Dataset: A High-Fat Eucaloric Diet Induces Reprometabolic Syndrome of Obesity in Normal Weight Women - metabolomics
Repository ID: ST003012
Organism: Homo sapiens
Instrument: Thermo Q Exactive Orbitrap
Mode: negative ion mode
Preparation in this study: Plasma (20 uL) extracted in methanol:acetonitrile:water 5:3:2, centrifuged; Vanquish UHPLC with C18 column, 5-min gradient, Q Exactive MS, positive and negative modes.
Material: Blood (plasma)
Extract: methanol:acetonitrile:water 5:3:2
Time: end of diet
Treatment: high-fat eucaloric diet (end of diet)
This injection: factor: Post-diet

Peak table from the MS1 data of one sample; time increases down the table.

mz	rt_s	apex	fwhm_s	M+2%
311.187	119	3.9e4	2	-
329.234	120	4.1e4	4	-
473.283	120	1.4e5	3	-
576.295	120	1.0e5	5	-
116.924	120	9.6e4	11	-
483.246	120	6.3e4	7	-
257.140	120	5.3e4	2	-
293.140	120	5.1e4	3	-
156.990	120	3.7e4	2	-
115.006	120	3.5e4	5	-
283.192	121	2.3e5	13	-
299.198	121	7.8e4	2	-
211.127	121	7.6e4	12	-
294.180	121	5.5e4	3	-
193.123	121	3.6e4	2	-
497.130	121	8.4e4	7	-
199.170	121	7.6e4	9	-
88.271	121	7.4e4	4	-
183.175	121	4.2e4	4	-
499.127	121	3.8e4	3	-
257.176	121	2.4e5	4	-
500.279	121	2.2e5	12	-
836.539	121	2.2e5	8	-
277.145	121	1.3e5	2	-
88.216	121	9.8e4	3	-
770.924	121	8.2e4	6	-
719.467	121	8.2e4	8	-
329.289	121	6.6e4	15	-
560.300	121	5.8e4	2	-
857.520	121	5.3e4	6	-
590.347	121	4.8e4	7	-
197.118	121	4.6e4	7	-
639.372	121	4.1e4	5	-
507.329	121	4.0e4	4	-
546.283	121	3.8e4	3	-
88.327	121	3.3e4	2	-
209.118	122	2.6e5	10	-
885.551	122	2.3e5	8	-
503.109	122	2.2e5	7	-
270.208	122	1.6e5	3	-
